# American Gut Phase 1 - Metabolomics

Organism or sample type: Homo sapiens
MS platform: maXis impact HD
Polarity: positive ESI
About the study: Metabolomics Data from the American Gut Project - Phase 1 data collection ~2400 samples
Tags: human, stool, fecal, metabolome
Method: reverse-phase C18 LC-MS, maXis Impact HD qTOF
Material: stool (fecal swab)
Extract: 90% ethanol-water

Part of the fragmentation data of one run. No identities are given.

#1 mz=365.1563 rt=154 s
305.1567 121
306.1610 20
363.1620 999
365.1617 96

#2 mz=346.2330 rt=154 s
89.0597 445
133.0856 429
134.0885 59
177.1124 183
183.0768 44
221.1396 48
327.2010 999
328.2043 315
329.2057 63
344.2262 66

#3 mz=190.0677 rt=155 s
115.0009 48
126.0446 37
133.0340 42
139.0524 188
145.0167 104
148.0596 78
161.0655 271
163.0256 58
168.0561 52
190.0680 999

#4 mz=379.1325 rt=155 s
159.0310 19
251.0806 31
277.0958 50
319.1363 115
320.1397 26
321.1179 19
357.0915 16
370.3575 18
377.1420 999
379.1334 689

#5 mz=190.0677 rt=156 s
111.0604 42
126.0462 90
139.0532 98
145.0163 72
147.9722 40
152.0570 41
161.0312 46
161.0634 308
168.0567 122
190.0678 999

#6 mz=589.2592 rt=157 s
281.0828 82
287.0091 87
351.1138 116
393.2114 96
411.1424 105
437.2416 178
438.2360 75
481.2572 89
571.2454 75
589.2585 999

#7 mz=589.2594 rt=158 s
89.0618 78
179.1007 63
349.1838 72
372.0031 67
393.2099 91
437.2349 149
481.2627 97
500.1986 98
587.2388 89
589.2596 999

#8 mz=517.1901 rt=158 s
131.0893 89
135.0200 143
153.0211 80
213.1054 80
213.1607 89
283.0693 92
293.0932 89
437.2296 999
438.2304 172
505.8224 86

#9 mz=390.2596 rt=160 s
89.0599 367
133.0857 368
177.1121 200
205.0919 46
221.1386 52
327.2007 35
371.2276 999
372.2313 213
373.2327 36
388.2538 150

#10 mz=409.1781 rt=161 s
349.1831 124
350.1863 21
407.1883 999

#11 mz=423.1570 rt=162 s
145.0181 41
207.0561 63
231.0835 29
275.1041 31
291.1144 34
336.0825 29
363.1621 93
420.8665 27
421.1671 887
423.1588 999

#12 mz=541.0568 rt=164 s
92.0498 11
108.0444 22
116.0277 22
156.0116 416
157.0144 29
158.0078 22
271.0316 999
272.0342 136
273.0277 78

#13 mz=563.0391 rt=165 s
135.0255 39
156.0130 38
271.0302 137
293.0138 999
294.0151 142
295.0093 83
363.0117 38
481.2609 119
482.2663 42
549.2621 108

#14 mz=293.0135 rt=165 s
81.0677 45
96.0421 46
102.0553 41
103.0422 51
120.0804 48
146.0556 67
202.1057 75
228.0949 48
291.1743 62
293.0146 999

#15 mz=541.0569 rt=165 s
92.0492 10
108.0455 14
116.0282 11
156.0114 484
157.0128 30
158.0085 17
271.0319 999
272.0341 134
273.0280 72

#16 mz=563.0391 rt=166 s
271.0302 107
272.0341 49
293.0130 999
294.0118 112
295.0099 171
344.9927 33
355.8843 31
481.2569 47
546.9883 31
549.2620 102

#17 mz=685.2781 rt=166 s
89.0599 110
133.0855 150
156.0114 65
177.1120 100
221.1384 34
271.0315 73
327.2025 22
415.2538 999
416.2585 221
417.2570 38

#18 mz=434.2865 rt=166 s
89.0599 361
133.0858 407
177.1120 207
221.1381 67
227.1051 31
371.2286 36
415.2541 999
416.2583 213
417.2594 52
432.2802 313

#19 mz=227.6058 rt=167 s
139.0518 122
145.0174 260
161.0638 377
163.0264 238
183.0796 223
189.0433 281
190.0474 53
205.0918 999
207.0536 275
208.0601 62

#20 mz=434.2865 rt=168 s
89.0598 348
133.0856 372
177.1117 201
221.1385 57
327.2018 34
371.2263 31
415.2538 999
416.2574 211
417.2598 47
432.2803 301

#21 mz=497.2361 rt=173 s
437.2367 16
495.2409 999
497.2364 726

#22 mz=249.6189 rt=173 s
139.0518 140
145.0182 158
161.0652 124
163.0286 175
183.0777 375
189.0446 271
205.0904 350
207.0546 520
227.1042 999
233.0686 434

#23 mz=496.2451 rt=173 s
437.2361 430
438.2416 68
496.2440 999

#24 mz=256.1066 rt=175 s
139.0547 225
146.0426 213
161.0677 180
174.0737 103
175.0780 105
183.0771 212
203.0767 118
204.0742 92
227.1058 226
256.1064 999

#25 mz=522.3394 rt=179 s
89.0598 399
133.0858 457
177.1119 195
221.1381 79
265.1648 40
503.3066 999
504.3105 220
505.3114 59
520.3331 853
522.3401 58

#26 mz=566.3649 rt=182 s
87.0440 33
89.0600 330
133.0858 341
177.1119 161
221.1385 47
547.3331 672
548.3360 158
549.3401 43
564.3597 999
566.3662 62

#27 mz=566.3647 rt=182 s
87.0440 32
89.0598 318
133.0858 345
177.1122 145
221.1387 61
547.3328 700
548.3358 166
549.3386 41
564.3596 999
566.3658 55

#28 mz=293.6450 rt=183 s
145.0168 244
163.0284 153
189.0424 249
205.0909 150
207.0550 187
233.0696 359
249.1171 241
251.0812 230
271.1304 999
277.0945 265

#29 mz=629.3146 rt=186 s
151.0780 10
197.0853 13
368.0981 10
539.2677 10
583.2991 21
613.3433 14
626.2051 10
627.1525 17
627.3199 515
629.3153 999

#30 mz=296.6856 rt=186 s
80.0553 198
89.0596 999
102.0664 192
111.0732 59
124.0815 217
133.0856 728
134.0898 62
146.0935 157
155.0990 230
177.1123 426

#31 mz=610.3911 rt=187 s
89.0598 207
133.0858 251
177.1122 116
221.1378 38
265.1647 20
591.3586 477
592.3607 133
593.3629 32
608.3854 999
610.3903 81

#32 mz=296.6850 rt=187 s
80.0552 159
89.0598 999
102.0685 324
124.0810 166
133.0854 839
146.0928 82
155.0993 181
164.1060 54
177.1119 387
221.1375 75

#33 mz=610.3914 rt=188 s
89.0599 182
133.0857 205
177.1121 111
221.1377 37
265.1635 24
591.3593 452
592.3619 141
593.3660 29
608.3855 999
610.3893 68

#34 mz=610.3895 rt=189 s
87.0445 42
89.0596 329
133.0857 333
177.1118 134
221.1376 47
591.3598 482
592.3624 144
593.3633 39
608.3856 999
610.3904 63

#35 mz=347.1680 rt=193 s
89.0606 137
113.0582 55
133.0852 65
148.0361 40
177.1117 62
181.0468 34
226.0937 33
277.0966 32
338.1378 35
347.1679 999

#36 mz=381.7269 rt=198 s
89.0597 999
133.0855 858
144.0775 450
166.0904 643
177.1120 385
188.1035 460
210.1163 307
221.1389 226
232.1297 220
373.2134 538

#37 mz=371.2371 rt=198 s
89.0598 999
102.0672 105
133.0858 839
144.0785 171
155.0994 243
166.0908 176
177.1124 462
188.1047 123
199.1255 134
221.1382 229

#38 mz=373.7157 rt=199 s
89.0595 999
90.0635 106
133.0856 764
134.0890 91
144.0768 498
166.0900 619
177.1120 314
188.1036 402
210.1150 119
221.1383 102

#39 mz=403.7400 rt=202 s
89.0598 999
133.0857 761
144.0765 286
166.0907 468
177.1130 379
188.1037 415
210.1169 336
232.1310 225
254.1429 212
395.2272 509

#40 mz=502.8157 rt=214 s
89.0598 966
133.0857 999
144.0771 195
155.0986 152
166.0898 316
177.1120 596
188.1026 249
199.1259 250
221.1388 390
501.2617 581

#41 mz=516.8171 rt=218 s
80.0546 112
89.0598 747
102.0680 114
124.0807 199
133.0858 999
155.0993 369
177.1125 781
199.1263 326
221.1375 256
243.1533 125

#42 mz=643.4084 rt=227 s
89.0599 810
133.0854 999
177.1107 532
232.1268 230
634.8950 717
635.3985 302
635.8970 233
637.3749 517
637.8746 373
643.4093 894

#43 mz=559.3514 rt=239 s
89.0598 69
133.0850 82
215.1272 999
216.1318 106
259.1535 108
303.1783 121
523.3102 181
541.3204 184
557.3087 67
559.3525 157

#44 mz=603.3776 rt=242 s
89.0593 180
133.0847 119
215.1277 999
216.1320 121
259.1526 145
303.1798 128
567.3384 134
585.3488 184
601.6694 82
603.3809 180

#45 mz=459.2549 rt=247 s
89.0599 107
102.0686 68
124.0787 37
133.0840 90
155.0963 33
156.0991 22
177.1134 64
221.1583 23
244.1261 22
459.2563 999

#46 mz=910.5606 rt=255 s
89.0578 187
133.0852 187
205.1190 116
215.1266 999
259.1552 296
303.1746 147
673.2750 121
831.3630 124
907.3950 116
910.5531 847

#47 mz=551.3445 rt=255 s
89.0599 56
133.0831 90
146.0932 38
155.1054 39
177.1111 141
199.1330 999
200.1346 102
243.1604 153
548.3102 82
549.2954 42

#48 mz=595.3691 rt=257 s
80.0551 50
89.0598 175
133.0852 234
199.1336 999
200.1348 114
243.1608 66
592.3401 267
593.3157 60
593.3504 60
595.3661 53

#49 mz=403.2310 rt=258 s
83.0484 26
124.1159 20
159.1180 20
193.0479 150
195.1260 21
341.0594 34
360.0795 34
385.0846 38
401.2180 31
403.2332 999

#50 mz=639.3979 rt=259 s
89.0611 209
102.0668 78
133.0868 140
177.1125 99
199.1332 999
221.1384 112
298.1689 53
635.3563 66
636.3663 348
637.3716 136

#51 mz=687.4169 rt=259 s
89.0594 253
133.0870 331
177.1139 186
199.1334 999
200.1335 264
229.1421 762
230.1470 247
449.2746 231
547.3251 149
669.4142 241

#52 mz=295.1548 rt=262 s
105.0695 76
116.0635 68
134.1027 152
160.0867 73
175.1143 289
235.1307 999
236.1378 471
268.0767 68
293.1370 93
295.1504 226

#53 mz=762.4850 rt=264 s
87.0458 93
124.0818 51
133.0856 164
177.1157 89
199.1321 999
200.1363 74
221.1335 66
343.1404 51
623.2698 69
762.4825 516

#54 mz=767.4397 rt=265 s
133.0883 110
175.0949 67
199.1338 285
200.1385 105
671.2812 73
763.4878 106
764.5041 73
765.3834 80
765.4315 90
767.4424 999

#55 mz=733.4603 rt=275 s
143.1074 999
144.1122 224
177.1134 127
213.1450 102
237.0766 93
283.1603 86
309.1921 88
731.3577 104
731.4024 160
733.4708 100

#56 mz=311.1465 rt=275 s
93.0710 91
111.0841 85
228.0924 88
249.1154 106
249.7709 109
250.1122 85
277.2237 112
309.1299 327
309.1665 227
311.1500 999

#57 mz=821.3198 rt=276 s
119.0923 54
133.0846 91
177.1095 95
199.1492 57
237.0801 55
430.1200 100
690.2771 56
817.3694 90
818.3975 91
821.3226 999

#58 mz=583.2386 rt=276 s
89.0587 106
102.0664 136
133.0865 182
143.0832 123
146.0916 114
159.1200 132
177.1103 132
463.1891 106
523.2147 177
583.2393 999

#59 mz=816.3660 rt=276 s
87.0473 299
193.0483 309
359.0775 270
385.0930 943
429.1180 999
430.1236 227
615.2984 240
799.3528 250
812.4744 230
816.3642 858

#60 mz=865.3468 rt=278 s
133.0878 114
267.2043 93
385.0860 111
386.0874 119
759.5081 93
821.3168 88
861.4001 90
863.4059 93
863.4597 111
865.3466 999

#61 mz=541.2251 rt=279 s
133.0858 133
177.1115 142
215.1285 147
219.1337 172
361.1680 156
479.2019 105
481.2011 113
482.2113 129
539.2019 127
541.2251 999

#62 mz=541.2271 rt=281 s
89.0586 198
133.0859 192
159.1230 127
171.1403 159
210.1188 101
257.1717 117
299.1676 136
481.1988 135
539.2042 187
541.2252 999

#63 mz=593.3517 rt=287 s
89.0611 138
131.0837 224
133.0869 515
145.1032 170
173.0944 185
177.1083 194
221.1387 242
411.2417 215
591.3723 909
593.3444 999

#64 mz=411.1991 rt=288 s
95.0524 92
125.1431 156
173.1505 109
191.1442 126
247.0273 112
258.0674 153
266.1644 99
409.1852 129
409.2157 190
411.1990 999

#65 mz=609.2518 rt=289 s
87.0442 164
89.0596 210
133.0872 315
177.1127 276
243.1542 195
489.2156 227
549.2322 166
606.3547 227
607.3273 230
609.2592 999

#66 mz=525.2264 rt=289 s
118.0792 114
133.0858 121
145.1026 193
177.1072 142
241.1843 165
345.1661 161
405.1888 157
465.2169 167
523.2554 119
525.2339 999

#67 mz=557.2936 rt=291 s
89.0566 37
124.0818 29
133.0875 58
159.1122 31
215.1289 41
221.1375 38
541.3976 38
554.3087 33
555.3022 37
557.2933 999

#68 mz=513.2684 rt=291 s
149.0910 26
241.1818 52
275.2027 31
300.1604 28
302.0461 31
327.1235 31
437.2414 35
511.2493 45
511.2825 40
513.2664 999

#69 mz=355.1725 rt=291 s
157.0843 87
159.1219 108
175.1110 78
187.0458 85
199.0463 85
206.0711 76
213.0575 92
296.1628 96
337.1775 90
355.1735 999

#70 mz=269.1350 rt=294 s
83.0891 99
99.0028 57
109.1030 69
142.0812 79
168.0761 55
195.1526 52
202.8769 62
210.1525 52
251.1996 112
269.1377 999

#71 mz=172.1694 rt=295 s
85.0991 38
88.0744 30
102.0893 30
116.1145 27
129.9366 27
149.9402 24
152.0612 27
154.1315 24
172.1709 999

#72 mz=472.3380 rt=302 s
89.0600 29
133.0857 31
171.1381 999
172.1410 119
177.1110 22
303.2152 10
453.3060 158
454.3092 46
470.3327 108

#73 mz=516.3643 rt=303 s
89.0600 43
133.0860 44
171.1379 999
172.1413 107
177.1119 20
303.2174 14
497.3328 177
498.3344 41
514.3584 202
516.3661 14

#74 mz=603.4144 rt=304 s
89.0599 61
133.0856 65
171.1379 999
172.1412 106
177.1107 25
303.2161 13
463.2526 15
585.3854 142
586.3878 46
603.4142 143

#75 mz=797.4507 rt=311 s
171.1374 90
173.1336 36
177.1155 37
621.4218 35
703.4326 52
719.4811 32
739.4504 46
793.5005 66
794.5050 60
797.4510 999

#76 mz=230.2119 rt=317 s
90.0526 88
119.0816 61
184.2037 92
202.2167 342
203.2151 90
204.7639 38
212.2041 351
212.2354 79
213.1981 85
230.2129 999

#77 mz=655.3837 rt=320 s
115.0737 87
117.0928 190
149.1317 623
150.1366 99
175.1329 150
177.1117 76
329.1956 999
330.1970 134
357.1509 105
653.2794 333

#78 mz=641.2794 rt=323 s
89.0590 118
185.1536 183
199.1465 245
459.2363 162
519.2600 122
579.2730 293
580.2809 153
581.2615 300
639.2973 999
641.2823 639

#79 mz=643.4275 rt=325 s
89.0581 300
171.1199 284
185.1540 744
199.1465 331
335.1619 586
581.2606 407
581.2923 293
640.3098 999
641.2800 958
643.4193 564

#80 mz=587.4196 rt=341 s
89.0597 43
133.0856 62
177.1128 25
199.1693 999
200.1726 133
331.2464 15
569.3895 215
570.3938 72
571.3964 14
587.4193 175

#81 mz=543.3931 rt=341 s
89.0603 46
133.0857 42
177.1122 23
199.1694 999
200.1728 126
201.1764 13
525.3639 185
526.3660 57
543.3942 91

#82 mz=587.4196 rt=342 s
89.0599 40
133.0857 54
177.1124 29
199.1692 999
200.1726 123
331.2482 14
569.3904 236
570.3932 74
571.3975 15
587.4196 181

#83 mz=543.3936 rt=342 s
89.0600 39
133.0855 38
177.1143 18
199.1694 999
200.1723 141
201.1766 11
525.3630 189
526.3674 61
527.3705 14
543.3926 79

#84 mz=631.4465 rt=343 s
89.0600 63
133.0858 71
177.1128 34
199.1694 999
200.1727 130
201.1754 14
331.2484 17
613.4175 189
614.4208 68
631.4459 243

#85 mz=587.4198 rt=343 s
89.0604 61
133.0863 45
177.1139 23
199.1694 999
200.1732 122
201.1758 13
569.3906 122
570.3939 43
587.4193 103

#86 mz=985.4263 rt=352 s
131.0873 68
169.1005 59
171.1316 78
908.6483 79
925.4099 83
926.4238 81
981.4126 67
982.5043 58
983.4468 392
985.4340 999

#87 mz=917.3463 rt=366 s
149.0225 195
193.0488 119
385.0900 70
497.2830 38
533.1026 33
577.1353 999
578.1363 237
579.1353 113
797.4011 38
857.4009 47

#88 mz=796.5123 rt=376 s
89.0596 13
133.0856 21
227.1999 32
228.2046 18
595.3300 25
792.5574 20
793.4783 18
793.9775 15
796.5121 999

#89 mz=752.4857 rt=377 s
89.0600 17
133.0859 19
177.1126 15
227.2012 21
228.2042 18
551.3028 30
752.4861 999

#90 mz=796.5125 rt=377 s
89.0594 21
133.0864 20
177.1131 13
227.2008 42
228.2041 23
595.3344 21
792.5578 28
796.5128 999

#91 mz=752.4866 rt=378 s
89.0600 30
133.0856 25
177.1119 14
227.2013 28
228.2046 15
551.3052 32
752.4869 999

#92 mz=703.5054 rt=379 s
89.0599 57
133.0867 78
177.1134 37
227.2009 999
228.2047 186
229.2060 19
641.4476 22
685.4727 78
686.4802 23
703.5046 161

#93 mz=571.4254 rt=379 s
89.0600 42
133.0856 48
177.1120 25
227.2007 999
228.2039 165
229.2075 18
375.1976 14
553.3955 140
554.4001 43
571.4250 80

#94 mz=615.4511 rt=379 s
89.0597 49
133.0861 56
177.1115 35
227.2007 999
228.2038 175
229.2071 17
553.3966 15
597.4213 177
598.4255 62
615.4517 194

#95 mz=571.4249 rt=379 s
89.0598 44
133.0858 46
177.1117 26
227.2006 999
228.2039 163
229.2072 16
553.3962 149
554.3998 45
571.4261 87

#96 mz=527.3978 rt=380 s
89.0598 33
133.0856 38
177.1121 23
227.2005 999
228.2041 179
229.2080 18
509.3683 170
510.3731 52
527.3976 55

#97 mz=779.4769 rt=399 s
89.0596 59
133.0852 106
227.1998 159
228.2048 76
325.2748 72
775.4821 145
776.4818 89
777.4455 46
777.4948 115
779.4736 999

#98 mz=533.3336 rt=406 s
89.0591 90
133.0885 117
177.1142 88
227.2004 311
255.2314 999
256.2350 213
522.8441 62
530.2947 79
531.3535 297
533.3312 894

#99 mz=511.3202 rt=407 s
89.0600 86
117.0931 44
133.0857 152
177.1130 51
227.2003 713
228.2036 112
255.2313 957
256.2346 197
465.3404 45
511.3181 999

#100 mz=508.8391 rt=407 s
89.0602 145
133.0857 150
177.1132 64
227.2010 635
228.2025 65
255.2316 999
256.2348 147
500.3275 60
507.2921 83
508.8386 51

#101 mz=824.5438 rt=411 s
255.2320 32
256.2355 24
595.3307 24
820.5906 24
824.5438 999

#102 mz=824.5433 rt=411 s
255.2311 30
256.2352 23
595.3317 29
820.5931 22
821.5879 13
824.5439 999

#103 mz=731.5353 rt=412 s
89.0598 54
133.0857 58
177.1117 22
255.2319 999
256.2357 175
257.2379 18
507.2773 21
713.5048 69
714.5070 29
731.5358 201

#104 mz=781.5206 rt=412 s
551.3027 12
779.5137 999
781.5211 106

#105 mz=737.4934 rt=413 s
507.2781 12
735.4876 999
737.4933 108

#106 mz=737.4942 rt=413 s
507.2778 11
735.4875 999
737.4944 106

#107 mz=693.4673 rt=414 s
463.2519 14
691.4613 999
693.4674 101

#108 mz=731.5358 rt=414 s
89.0600 46
133.0860 62
255.2319 999
256.2354 162
257.2357 18
507.2777 22
669.4789 21
713.5070 80
714.5087 27
731.5369 193

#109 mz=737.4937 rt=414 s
735.4879 999
737.4935 104

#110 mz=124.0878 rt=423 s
103.0529 36
124.0863 999

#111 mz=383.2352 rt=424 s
85.1025 842
100.0772 789
121.0966 710
149.1310 999
255.1306 920
291.2289 710
336.2087 867
345.2451 920
381.1844 710
381.2622 789

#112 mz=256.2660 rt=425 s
85.1024 42
135.1194 46
149.1346 45
165.0970 43
172.1196 31
186.1868 42
223.8765 34
239.1442 57
242.1927 42
256.2622 999

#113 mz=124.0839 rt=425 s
94.4564 53
124.0871 999

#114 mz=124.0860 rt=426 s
83.0612 95
124.0872 999

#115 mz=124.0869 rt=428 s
123.0918 235
123.1140 33
124.0399 30
124.0869 999

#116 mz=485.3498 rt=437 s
117.0891 51
121.0671 54
155.0950 48
171.0146 48
227.1931 57
295.6984 50
305.2976 50
325.1793 51
483.3227 97
485.3463 999

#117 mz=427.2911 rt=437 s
95.0818 627
121.0356 720
147.1195 674
149.1303 999
151.0967 581
172.1482 790
177.1629 627
294.0983 651
325.1398 674
425.2779 859

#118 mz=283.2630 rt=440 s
97.0996 89
98.8894 76
126.1350 76
177.0915 89
225.2246 108
243.2294 81
246.2412 70
247.2348 79
265.2561 70
283.2650 999
